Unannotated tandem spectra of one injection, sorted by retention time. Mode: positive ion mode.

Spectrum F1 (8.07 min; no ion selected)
680.427,100 | 766.569,85 | 788.636,46 | 812.541,42 | 816.582,42 | 681.435,41 | 767.564,37 | 740.532,31 | 794.577,22 | 840.568,22 | 814.563,20 | 813.534,19 | 789.524,17 | 817.566,16 | 768.551,13 | 737.583,12 | 815.541,12 | 741.546,11 | 738.567,11 | 795.605,11 | 841.620,10 | 682.408,10

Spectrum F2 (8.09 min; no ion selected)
680.434,100 | 766.562,86 | 788.538,59 | 816.581,43 | 812.531,42 | 740.558,37 | 767.554,31 | 681.427,28 | 789.546,24 | 794.591,21 | 840.529,21 | 813.522,19 | 814.594,17 | 768.578,15 | 817.630,15 | 741.574,12 | 737.565,11 | 738.581,10 | 795.602,10 | 841.654,9 | 815.627,9 | 838.533,8

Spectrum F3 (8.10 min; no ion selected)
680.434,100 | 766.547,82 | 788.554,46 | 816.583,45 | 812.556,42 | 681.432,33 | 767.627,33 | 740.559,29 | 794.577,21 | 840.515,20 | 789.517,19 | 814.525,19 | 813.538,18 | 817.590,15 | 737.583,14 | 768.537,14 | 741.534,12 | 738.542,9 | 815.529,9 | 841.577,9 | 765.569,9 | 679.444,9

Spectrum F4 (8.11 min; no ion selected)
680.440,100 | 766.552,97 | 788.549,53 | 816.563,49 | 767.624,40 | 812.531,37 | 740.532,36 | 681.404,29 | 840.561,24 | 794.586,23 | 814.574,22 | 813.553,19 | 817.561,18 | 789.514,16 | 737.555,15 | 768.562,15 | 741.500,13 | 815.547,12 | 795.563,12 | 838.582,11 | 765.589,11 | 738.541,10

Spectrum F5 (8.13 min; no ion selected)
680.413,100 | 766.572,82 | 788.533,45 | 812.600,44 | 816.592,44 | 767.562,35 | 740.532,35 | 681.428,31 | 794.555,23 | 813.615,23 | 814.548,21 | 840.615,20 | 789.566,18 | 768.578,17 | 817.571,16 | 737.572,15 | 841.536,12 | 741.559,11 | 815.572,11 | 765.566,10 | 795.589,10 | 738.576,8

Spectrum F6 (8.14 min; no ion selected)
680.418,100 | 766.566,90 | 788.548,49 | 812.517,48 | 816.590,38 | 767.551,34 | 740.503,31 | 681.441,26 | 789.564,20 | 840.574,19 | 814.556,19 | 794.647,19 | 813.572,18 | 817.577,15 | 815.578,12 | 768.572,12 | 737.544,12 | 795.568,10 | 653.423,10 | 765.522,9 | 792.593,9 | 741.569,8

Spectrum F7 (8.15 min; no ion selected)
680.423,100 | 766.541,75 | 788.546,44 | 816.578,37 | 740.537,37 | 812.528,36 | 681.416,33 | 794.575,30 | 767.540,29 | 814.613,21 | 789.526,18 | 813.521,18 | 840.577,17 | 817.570,16 | 768.541,14 | 737.529,13 | 795.582,10 | 741.638,10 | 738.534,10 | 838.570,10 | 793.607,9 | 841.561,8

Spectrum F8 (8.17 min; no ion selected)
680.438,100 | 766.562,82 | 812.527,45 | 816.578,43 | 788.534,43 | 740.624,32 | 767.639,32 | 681.415,30 | 794.602,24 | 814.590,20 | 789.511,19 | 817.577,18 | 840.535,17 | 813.526,17 | 768.562,12 | 737.547,12 | 738.504,11 | 765.588,10 | 795.574,10 | 741.548,9 | 815.533,9 | 682.451,8

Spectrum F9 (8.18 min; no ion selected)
680.442,100 | 766.543,86 | 788.540,50 | 816.638,38 | 812.542,36 | 681.426,34 | 740.527,33 | 767.560,32 | 794.575,26 | 789.551,23 | 840.570,21 | 817.562,19 | 813.525,18 | 814.664,16 | 768.557,14 | 737.576,12 | 815.540,10 | 741.583,10 | 792.566,10 | 838.544,10 | 738.609,8 | 841.498,8

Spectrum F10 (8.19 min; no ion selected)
680.430,100 | 766.559,84 | 788.561,50 | 816.565,43 | 812.514,39 | 767.567,37 | 740.611,37 | 681.421,37 | 813.513,23 | 840.584,22 | 794.572,22 | 768.583,18 | 789.553,18 | 814.544,17 | 817.580,16 | 737.550,14 | 738.575,11 | 741.525,11 | 795.629,11 | 765.600,10 | 838.541,10 | 815.579,9

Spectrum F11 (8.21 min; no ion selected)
680.430,100 | 766.549,95 | 812.642,44 | 788.520,42 | 816.591,42 | 740.549,34 | 767.573,33 | 681.425,33 | 789.527,24 | 814.533,24 | 813.541,23 | 794.632,22 | 840.559,20 | 817.566,17 | 768.596,14 | 815.577,13 | 737.570,13 | 741.560,11 | 738.535,11 | 790.647,9 | 838.617,9 | 679.522,9

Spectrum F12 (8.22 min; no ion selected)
680.438,100 | 766.547,97 | 812.530,43 | 788.555,42 | 740.522,38 | 816.569,36 | 767.581,34 | 681.410,32 | 813.536,23 | 814.551,23 | 794.685,22 | 817.588,22 | 789.583,20 | 840.564,19 | 737.602,14 | 768.590,14 | 741.551,12 | 765.622,11 | 795.578,10 | 838.593,10 | 738.554,9 | 841.596,9

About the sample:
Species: Mus musculus
MS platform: TSQ Altis
Study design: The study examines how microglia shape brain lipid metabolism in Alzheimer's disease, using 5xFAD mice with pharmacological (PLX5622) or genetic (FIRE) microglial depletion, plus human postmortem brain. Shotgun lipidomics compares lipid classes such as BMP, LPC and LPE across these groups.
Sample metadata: material: cerebrum (brain); treatment: control diet (OpenStandard Diet); sample source: Cerebrum; chromatography: None (Direct infusion)
Dataset: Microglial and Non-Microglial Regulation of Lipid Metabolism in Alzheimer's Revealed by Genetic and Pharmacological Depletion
